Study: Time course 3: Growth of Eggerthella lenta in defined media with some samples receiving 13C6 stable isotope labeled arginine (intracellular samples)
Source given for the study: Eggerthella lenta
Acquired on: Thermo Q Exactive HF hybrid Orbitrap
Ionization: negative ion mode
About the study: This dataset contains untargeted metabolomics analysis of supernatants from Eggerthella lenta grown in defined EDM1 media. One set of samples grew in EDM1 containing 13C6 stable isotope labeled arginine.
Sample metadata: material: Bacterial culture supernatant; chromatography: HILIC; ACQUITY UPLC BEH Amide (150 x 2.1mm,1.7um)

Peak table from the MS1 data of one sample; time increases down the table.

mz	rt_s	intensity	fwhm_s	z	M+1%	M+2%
215.074	305	1.4e4	102	-	-	-
189.812	305	1.3e4	15	-	-	-
425.814	305	1.3e4	44	-	-	-
345.820	305	1.1e4	28	-	-	-
134.874	305	1.4e4	9	-	-	-
352.881	305	9.3e3	13	-	-	-
134.863	306	5.2e4	5	-	-	-
134.859	306	1.8e4	7	-	-	-
231.871	306	1.2e4	22	-	-	-
417.855	306	8.3e3	5	-	-	-
292.870	306	7.9e3	8	-	-	-
61.997	307	3.7e4	23	-	-	-
152.926	307	1.2e4	61	-	-	-
269.845	307	7.0e3	5	-	-	-
146.971	308	2.1e4	13	-	-	-
113.008	308	2.0e4	21	-	-	-
179.903	308	1.2e4	63	-	-	-
128.010	308	8.8e3	4	-	-	-
103.040	308	8.7e3	9	-	-	-
91.020	308	5.7e4	23	-	-	-
326.830	308	3.7e4	52	-	-	-
212.132	308	2.4e4	72	-	-	-
343.821	308	1.9e4	40	-	-	-
332.805	308	1.4e4	21	-	-	-
128.062	308	1.3e4	33	-	-	-
177.903	308	1.2e4	35	-	-	-
240.856	308	1.1e4	30	-	-	-
342.836	308	1.1e4	5	-	-	-
499.780	308	7.8e3	8	-	-	-
174.926	308	6.9e3	7	-	-	-
242.177	308	6.8e3	6	-	-	-
155.897	309	2.2e4	65	-	-	-
385.845	309	2.2e4	67	-	-	-
190.878	309	2.0e4	19	-	-	-
214.820	309	1.9e4	19	-	-	-
271.922	309	1.3e4	55	-	-	-
128.038	309	1.1e4	18	-	-	-
338.841	309	1.0e4	23	-	-	-
503.757	309	9.5e3	17	-	-	-
182.989	310	1.3e4	35	-	-	-
134.859	311	1.7e4	12	-	-	-
407.827	311	1.3e4	19	-	-	-
89.941	311	9.9e3	13	-	-	-
125.873	311	9.6e3	39	-	-	-
350.869	311	9.6e3	26	-	-	-
227.104	311	8.7e3	14	-	-	-
113.024	311	8.0e3	14	-	-	-
160.879	311	7.6e3	7	-	-	-
206.155	311	6.9e3	7	-	-	-
404.847	311	1.8e4	49	-	-	-
260.916	311	1.6e4	7	-	-	-
143.054	311	1.5e4	99	-	-	-
227.895	311	1.3e4	28	-	-	-
421.837	311	1.1e4	14	-	-	-
119.025	311	8.5e3	6	-	-	-
140.986	312	5.8e4	6	-	-	-
134.863	312	5.3e4	4	-	-	-
150.934	312	9.8e3	6	-	-	-
92.026	312	9.6e3	5	-	-	-
93.008	313	4.0e4	356	-	-	-
190.918	313	1.3e4	9	-	-	-
189.088	313	1.2e4	43	-	-	-
187.854	313	1.2e4	7	-	-	-
476.738	313	9.6e3	4	-	-	-
241.829	313	9.0e3	10	-	-	-
235.933	313	8.0e3	5	-	-	-
216.817	313	7.5e3	5	-	-	-
186.888	313	7.1e3	8	-	-	-
380.810	313	6.9e3	10	-	-	-
105.019	313	6.8e3	7	-	-	-
390.871	314	1.2e4	30	-	-	-
175.921	314	7.5e3	5	-	-	-
192.891	314	7.4e3	6	-	-	-
400.792	314	7.1e3	9	-	-	-
290.854	314	8.6e3	18	-	-	-
138.067	314	8.1e3	10	-	-	-
250.884	314	7.2e3	9	-	-	-
184.915	314	7.2e3	13	-	-	-
320.779	315	1.4e4	5	-	-	-
187.871	315	1.1e4	10	-	-	-
231.939	315	9.3e3	14	-	-	-
158.046	315	9.1e3	5	-	-	-
140.986	316	6.2e4	4	-	-	-
240.871	317	9.5e3	11	-	-	-
90.998	318	8.4e3	17	-	-	-
405.832	318	7.7e3	13	-	-	-
146.972	319	2.1e4	21	-	-	-
180.813	319	1.0e4	33	-	-	-
150.916	319	8.3e3	5	-	-	-
342.878	319	7.4e3	8	-	-	-
171.066	319	1.1e4	7	-	-	-
90.988	320	5.5e4	11	-	-	-
132.841	320	3.8e4	24	-	-	-
187.815	320	2.4e4	8	-	-	-
185.950	320	1.6e4	33	-	-	-
116.996	320	1.4e4	21	-	-	-
210.060	320	8.4e3	19	-	-	-
189.812	321	1.7e4	14	-	-	-
136.834	321	1.1e4	27	-	-	-
116.012	321	1.1e4	11	-	-	-
